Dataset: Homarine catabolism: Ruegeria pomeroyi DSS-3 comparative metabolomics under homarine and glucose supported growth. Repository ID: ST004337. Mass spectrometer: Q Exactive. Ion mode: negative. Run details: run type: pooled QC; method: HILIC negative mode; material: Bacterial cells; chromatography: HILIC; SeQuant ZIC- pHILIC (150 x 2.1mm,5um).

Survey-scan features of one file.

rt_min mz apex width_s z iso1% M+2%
23.55 251.079 5.1e4 7 - - -
23.55 134.045 3.7e4 7 - - -
23.55 116.019 3.6e4 10 - - -
23.57 121.028 1.1e5 14 - - -
23.57 241.084 1.0e5 55 - - -
23.57 61.998 8.7e4 7 - - -
23.57 250.094 8.0e4 37 - - -
23.57 185.082 7.9e4 98 - - -
23.57 152.082 6.6e4 32 - - -
23.57 153.049 6.4e4 25 - - -
23.57 198.051 6.1e4 16 - - -
23.57 149.082 5.4e4 22 - - -
23.57 179.045 5.4e4 14 - - -
23.57 78.958 5.0e4 6 - - -
23.57 141.000 4.2e4 6 - - -
23.58 172.062 2.4e5 29 - - -
23.58 142.040 1.3e5 24 - - -
23.58 204.089 1.2e5 59 - - -
23.58 178.073 9.3e4 29 - - -
23.58 186.067 5.6e4 19 - - -
23.58 213.089 4.3e4 7 - - -
23.60 80.024 8.0e4 10 - - -
23.60 199.073 5.8e4 29 - - -
23.60 120.032 5.0e4 14 - - -
23.61 134.960 9.9e4 42 - - -
23.61 84.989 5.4e4 15 - - -
23.63 169.051 8.5e4 68 - - -
23.63 204.077 7.3e4 26 - - -
23.63 158.908 6.2e4 17 - - -
23.63 111.038 4.9e4 11 - - -
23.64 76.969 2.5e5 125 - - -
23.64 156.907 1.9e5 29 - - -
23.64 176.065 9.5e4 29 - - -
23.64 193.036 6.4e4 6 - - -
23.64 258.100 6.0e4 7 - - -
23.64 146.046 5.2e4 6 - - -
23.64 124.022 4.6e4 7 - - -
23.66 61.036 1.3e5 24 - - -
23.66 247.083 7.6e4 18 - - -
23.66 167.065 6.5e4 9 - - -
23.67 201.078 2.2e5 111 - - -
23.67 239.078 7.2e4 21 - - -
23.67 61.988 7.2e4 5 - - -
23.67 172.970 6.6e4 27 - - -
23.67 112.027 5.5e4 7 - - -
23.69 244.084 1.4e5 98 - - -
23.69 184.062 1.2e5 78 - - -
23.69 192.972 7.1e4 45 - - -
23.70 121.028 9.9e4 10 - - -
23.70 202.062 6.3e4 20 - - -
23.72 174.078 9.9e4 46 - - -
23.72 192.060 6.0e4 9 - - -
23.72 175.025 4.8e4 8 - - -
23.73 271.095 7.4e4 13 - - -
23.73 134.054 5.8e4 5 - - -
23.75 95.979 1.7e5 189 - - -
23.75 230.104 9.6e4 25 - - -
23.75 246.099 9.6e4 87 - - -
23.75 256.947 6.3e4 16 - - -
23.75 225.089 5.8e4 15 - - -
23.75 222.929 4.1e4 9 - - -
23.77 259.095 9.2e4 20 - - -
23.77 186.051 8.7e4 6 - - -
23.77 170.046 7.4e4 8 - - -
23.77 274.095 7.3e4 22 - - -
23.77 215.074 6.9e4 17 - - -
23.77 264.074 6.7e4 9 - - -
23.77 222.063 4.6e4 16 - - -
23.78 83.032 1.2e5 87 - - -
23.78 256.084 7.0e4 25 - - -
23.80 123.030 2.1e5 31 - - -
23.80 234.099 1.1e5 31 - - -
23.80 163.025 8.6e4 30 - - -
23.80 215.068 8.6e4 18 - - -
23.80 240.089 8.2e4 12 - - -
23.80 193.036 6.5e4 11 - - -
23.80 103.029 6.5e4 39 - - -
23.80 155.056 6.4e4 14 - - -
23.80 196.036 6.1e4 12 - - -
23.80 115.002 6.1e4 19 - - -
23.80 155.035 5.7e4 9 - - -
23.81 174.066 2.1e5 106 - - -
23.81 123.066 6.6e4 18 - - -
23.81 151.033 6.3e4 13 - - -
23.81 149.962 5.9e4 55 - - -
23.81 154.946 4.9e4 7 - - -
23.81 191.975 4.0e4 17 - - -
23.83 71.013 1.9e5 18 - - -
23.83 160.062 1.6e5 52 - - -
23.83 227.287 8.1e4 7 - - -
23.83 108.008 8.0e4 14 - - -
23.83 162.041 6.4e4 45 - - -
23.84 96.055 2.2e5 91 - - -
23.84 216.089 1.9e5 59 - - -
23.84 123.030 1.7e5 6 - - -
23.84 200.057 1.6e5 21 - - -
23.84 146.054 1.2e5 71 - - -
23.84 61.998 9.0e4 11 - - -
23.84 247.084 8.5e4 8 - - -
23.84 192.052 8.0e4 22 - - -
23.84 257.079 7.8e4 7 - - -
23.84 93.019 7.8e4 50 - - -
23.84 124.998 6.3e4 8 - - -
23.86 133.059 1.9e5 59 - - -
23.86 228.089 1.4e5 70 - - -
23.86 139.061 1.1e5 27 - - -
23.86 117.045 1.1e5 96 - - -
23.86 226.073 1.1e5 36 - - -
23.86 141.049 8.5e4 7 - - -
23.86 242.068 7.0e4 24 - - -
23.86 215.093 6.4e4 5 - - -
23.86 151.038 6.1e4 10 - - -
23.88 162.078 1.2e5 48 - - -
23.89 108.038 1.2e5 59 - - -
23.89 229.084 8.4e4 56 - - -
23.89 126.066 8.3e4 30 - - -
23.89 119.048 6.6e4 10 - - -
23.91 76.990 2.4e5 7 - - -
23.91 176.057 1.7e5 87 - - -
23.91 188.065 8.2e4 9 - - -
23.91 152.034 6.6e4 47 - - -
23.91 173.056 6.3e4 12 - - -
23.91 205.159 5.5e4 5 - - -
23.92 152.082 7.4e4 10 - - -
23.92 88.987 6.3e4 10 - - -
23.92 130.050 4.3e4 6 - - -
23.94 273.111 7.4e4 7 - - -
23.95 76.990 2.6e5 8 - - -
23.95 202.061 8.5e4 6 - - -
23.95 84.989 7.6e4 18 - - -
23.95 110.037 7.4e4 14 - - -
23.95 145.024 6.9e4 18 - - -
23.95 125.054 6.7e4 6 - - -
23.95 200.067 6.5e4 17 - - -
23.95 162.049 5.0e4 6 - - -
23.97 222.052 7.0e4 14 - - -
23.97 204.077 6.8e4 30 - - -
23.99 210.088 4.4e4 8 - - -
24.00 75.993 2.4e5 147 - - -
24.00 164.065 1.0e5 60 - - -
24.00 156.077 5.8e4 5 - - -
24.02 100.984 1.6e5 61 - - -
24.02 61.036 1.1e5 9 - - -
24.02 203.093 1.1e5 38 - - -
24.02 222.063 6.3e4 16 - - -
24.02 85.998 6.3e4 9 - - -
24.02 243.100 5.6e4 8 - - -
24.03 61.017 1.5e5 11 - - -
24.03 148.014 1.1e5 14 - - -
24.03 185.046 1.1e5 30 - - -
24.03 186.051 1.0e5 12 - - -
24.03 216.052 8.5e4 58 - - -
24.03 175.025 8.2e4 15 - - -
24.03 179.065 7.8e4 17 - - -
24.03 70.029 7.7e4 21 - - -
24.03 146.046 7.3e4 38 - - -
24.03 171.138 7.3e4 6 - - -
24.03 251.078 7.3e4 8 - - -
24.03 131.045 6.4e4 12 - - -
24.03 103.039 6.1e4 15 - - -
24.03 246.063 6.1e4 17 - - -
24.03 123.066 5.8e4 5 - - -
24.03 186.041 5.4e4 6 - - -
24.05 61.115 2.0e5 38 - - -
24.05 161.035 1.0e5 39 - - -
24.05 259.095 9.1e4 21 - - -
24.05 61.027 7.1e4 11 - - -
24.05 256.084 7.0e4 6 - - -
24.05 264.074 7.0e4 6 - - -
24.05 306.085 5.6e4 10 - - -
24.06 77.013 8.6e4 35 - - -
24.06 84.021 7.1e4 57 - - -
24.06 249.063 7.1e4 8 - - -
24.08 180.957 6.5e4 20 - - -
24.08 155.035 5.7e4 9 - - -
24.09 113.023 6.5e4 12 - - -
24.09 214.933 6.1e4 7 - - -
24.11 61.998 1.0e5 6 - - -
24.11 205.159 6.6e4 8 - - -
24.11 158.071 6.1e4 14 - - -
24.11 163.070 5.1e4 10 - - -
24.13 120.027 8.5e4 24 - - -
24.13 275.090 6.7e4 7 - - -
24.13 103.029 6.2e4 13 - - -
24.13 124.059 5.3e4 6 - - -
24.14 83.993 1.0e5 20 - - -
24.14 199.073 4.5e4 7 - - -
24.14 118.965 4.1e4 6 - - -
24.16 250.094 7.8e4 27 - - -
24.16 124.027 7.2e4 20 - - -
24.16 255.100 6.5e4 11 - - -
24.16 125.046 6.0e4 7 - - -
24.16 73.039 5.9e4 14 - - -
24.16 230.104 5.8e4 9 - - -
24.16 172.036 5.0e4 15 - - -
24.17 197.057 6.1e4 6 - - -
24.17 152.009 5.4e4 6 - - -
24.19 121.028 1.2e5 21 - - -
24.19 234.063 8.6e4 82 - - -
24.19 111.038 7.4e4 39 - - -
24.19 115.022 6.7e4 15 - - -
24.19 111.008 5.4e4 7 - - -
24.19 94.963 5.0e4 6 - - -
24.20 162.049 7.5e4 25 - - -
24.20 188.065 6.6e4 9 - - -
24.20 247.084 5.8e4 19 - - -
24.22 106.016 1.3e5 24 - - -
24.22 61.017 1.2e5 12 - - -
24.22 136.039 8.3e4 15 - - -
24.22 211.083 6.4e4 27 - - -
24.22 171.138 6.2e4 8 - - -
24.22 202.062 6.1e4 14 - - -
24.23 121.028 1.1e5 6 - - -
24.25 80.013 1.1e5 25 - - -
24.25 239.078 8.0e4 11 - - -
24.25 131.009 5.3e4 6 - - -
24.26 152.054 5.5e4 6 - - -
24.28 125.054 6.2e4 17 - - -
24.28 213.073 5.8e4 6 - - -
24.28 123.409 5.6e4 6 - - -
24.30 181.072 2.0e5 78 - - -
24.30 140.054 7.5e4 9 - - -
24.30 156.056 7.5e4 8 - - -
24.30 99.044 6.1e4 14 - - -
24.31 207.088 1.7e5 88 - - -
24.31 84.044 1.1e5 80 - - -
24.31 150.049 8.3e4 15 - - -
24.31 197.056 5.8e4 8 - - -
24.33 156.942 1.2e5 8 - - -
24.33 94.012 8.4e4 24 - - -
24.33 115.002 6.8e4 17 - - -
24.33 190.081 4.9e4 14 - - -
24.34 186.051 9.6e4 14 - - -
24.34 124.998 8.4e4 12 - - -
24.34 84.989 8.2e4 9 - - -
24.34 222.051 6.5e4 7 - - -
24.34 177.030 6.5e4 15 - - -
24.36 215.057 1.0e5 50 - - -
24.36 145.040 9.7e4 86 - - -
24.36 142.050 7.4e4 41 - - -
24.36 249.063 5.4e4 7 - - -
24.36 297.084 4.9e4 11 - - -
24.37 123.030 2.2e5 34 - - -
24.37 227.284 9.7e4 47 - - -
24.37 215.074 7.8e4 28 - - -
24.37 264.074 7.1e4 18 - - -
24.37 294.084 6.8e4 8 - - -
24.37 240.089 6.7e4 11 - - -
24.37 241.084 6.7e4 12 - - -
24.37 137.071 6.5e4 11 - - -
24.37 105.008 6.3e4 7 - - -
24.37 61.009 5.6e4 18 - - -
24.37 245.079 4.9e4 12 - - -
24.39 87.027 9.7e4 47 - - -
24.39 242.068 7.6e4 6 - - -
24.39 175.050 5.9e4 6 - - -
24.39 253.058 5.4e4 10 - - -
24.39 155.035 5.1e4 6 - - -
24.41 200.067 1.1e5 13 - - -
24.41 77.013 7.9e4 16 - - -
24.41 185.082 6.7e4 17 - - -
24.41 210.088 5.9e4 10 - - -
24.44 271.095 5.8e4 18 - - -
24.44 124.059 5.5e4 12 - - -
24.44 252.074 5.4e4 12 - - -
24.44 125.046 5.1e4 12 - - -
24.45 162.041 8.6e4 12 - - -
24.47 125.071 1.2e5 17 - - -
24.47 89.980 1.0e5 54 - - -
24.47 180.957 7.9e4 14 - - -
24.47 266.089 7.0e4 15 - - -
24.48 61.015 6.6e4 5 - - -
24.50 247.083 6.2e4 7 - - -
24.51 256.084 6.3e4 14 - - -
24.51 180.060 5.1e4 13 - - -
24.53 115.029 1.1e5 100 - - -
24.53 229.073 8.8e4 36 - - -
24.53 257.079 8.6e4 11 - - -
24.53 140.009 8.0e4 13 - - -
24.53 294.084 7.9e4 12 - - -
24.53 213.073 7.6e4 6 - - -
24.53 276.074 7.5e4 26 - - -
24.53 149.082 6.0e4 8 - - -
24.54 73.028 2.2e5 90 - - -
24.54 126.066 1.1e5 54 - - -
24.56 147.030 2.8e5 90 - - -
24.56 190.062 2.7e5 44 - - -
24.56 217.073 2.4e5 47 - - -
24.56 92.032 2.3e5 78 - - -
24.56 195.052 2.2e5 59 - - -
24.56 159.030 2.2e5 81 - - -
24.56 165.077 2.0e5 15 - - -
24.56 218.068 1.8e5 81 - - -
24.56 219.088 1.7e5 41 - - -
24.56 108.027 1.6e5 57 - - -
24.56 220.084 1.6e5 49 - - -
24.56 153.066 1.6e5 52 - - -
24.56 262.095 1.4e5 13 - - -
24.56 164.082 1.3e5 31 - - -
24.56 143.035 1.3e5 31 - - -
24.56 131.045 1.3e5 8 - - -
24.56 199.062 1.3e5 30 - - -
24.56 229.084 1.1e5 29 - - -
24.56 146.046 1.1e5 16 - - -
24.56 193.036 1.1e5 32 - - -
24.56 260.079 1.1e5 76 - - -
24.56 197.056 1.0e5 25 - - -
24.56 175.025 1.0e5 37 - - -
24.56 68.024 9.3e4 12 - - -
24.56 188.954 8.6e4 12 - - -
24.56 208.083 7.9e4 12 - - -
24.56 224.067 7.9e4 48 - - -
24.56 151.038 7.3e4 30 - - -
24.56 186.041 6.9e4 10 - - -
24.57 76.990 2.3e5 15 - - -
24.57 180.077 2.3e5 87 - - -
24.57 158.035 2.3e5 81 - - -
24.57 163.050 1.9e5 43 - - -
24.57 102.987 1.7e5 116 - - -
24.57 223.083 1.6e5 43 - - -
24.57 92.013 1.6e5 41 - - -
24.57 230.068 1.5e5 81 - - -
24.57 135.067 1.4e5 32 - - -
24.57 306.084 1.1e5 17 - - -
24.57 108.038 1.0e5 27 - - -
24.57 231.088 8.8e4 24 - - -
24.57 63.999 7.2e4 6 - - -
24.57 152.009 6.0e4 10 - - -
24.57 156.056 5.9e4 5 - - -
24.59 192.077 1.5e5 74 - - -
24.59 191.093 1.3e5 36 - - -
24.59 158.046 1.1e5 26 - - -
24.59 93.019 9.6e4 47 - - -
24.59 214.081 6.1e4 33 - - -
24.60 165.030 2.2e5 32 - - -
24.60 196.072 2.2e5 42 - - -
24.60 183.040 1.8e5 33 - - -
24.60 106.016 1.5e5 12 - - -
24.60 208.072 1.5e5 31 - - -
24.60 219.052 1.4e5 45 - - -
24.60 179.045 1.2e5 34 - - -
24.60 95.060 1.1e5 40 - - -
24.60 64.018 1.1e5 40 - - -
24.60 278.090 1.0e5 12 - - -
24.60 195.088 1.0e5 85 - - -
24.60 152.082 8.6e4 16 - - -
24.60 230.104 7.6e4 24 - - -
24.60 167.065 7.5e4 22 - - -
24.62 151.062 2.7e5 43 - - -
24.62 167.057 2.6e5 58 - - -
24.62 117.020 2.4e5 18 - - -
24.62 123.030 2.3e5 29 - - -
24.62 124.039 2.1e5 37 - - -
24.62 103.002 2.1e5 48 - - -
24.62 184.072 1.4e5 27 - - -
24.62 186.051 1.1e5 33 - - -
24.62 165.066 1.1e5 40 - - -
24.62 70.029 1.0e5 23 - - -
24.62 176.082 9.7e4 91 - - -
24.62 174.078 8.7e4 27 - - -
24.62 264.074 7.6e4 9 - - -
24.62 265.058 7.2e4 12 - - -
24.62 129.066 6.4e4 14 - - -
24.62 170.046 5.4e4 8 - - -
24.64 79.029 2.8e5 75 - - -
24.64 190.073 2.1e5 34 - - -
24.64 138.019 1.9e5 62 - - -
24.64 142.061 1.6e5 32 - - -
24.64 153.041 1.5e5 30 - - -
24.64 90.018 1.5e5 36 - - -
24.64 119.035 1.2e5 33 - - -
24.64 130.050 9.7e4 51 - - -
24.64 192.052 9.6e4 40 - - -
24.64 173.056 9.1e4 37 - - -
24.64 240.062 8.9e4 9 - - -
24.64 101.982 8.2e4 19 - - -
24.64 127.998 7.8e4 21 - - -
24.64 205.036 5.6e4 7 - - -
24.64 133.014 5.1e4 6 - - -
24.65 209.067 2.5e5 73 - - -
24.65 94.040 1.7e5 75 - - -
24.65 198.051 1.6e5 59 - - -
24.65 77.013 1.0e5 16 - - -
24.65 163.070 7.0e4 29 - - -
24.65 143.009 6.4e4 9 - - -
24.67 171.040 1.7e5 59 - - -
24.67 151.025 1.3e5 59 - - -
24.67 126.055 7.8e4 39 - - -
24.67 181.025 6.2e4 8 - - -
24.68 141.066 1.7e5 80 - - -
24.68 188.046 1.4e5 37 - - -
24.68 122.071 1.0e5 43 - - -
24.68 141.000 6.8e4 9 - - -
24.70 112.050 2.1e5 59 - - -
24.70 108.055 2.0e5 98 - - -
24.70 121.028 1.3e5 9 - - -
24.70 185.056 1.2e5 31 - - -
24.70 140.054 7.7e4 29 - - -
24.70 66.034 7.5e4 5 - - -
24.70 279.073 7.4e4 10 - - -
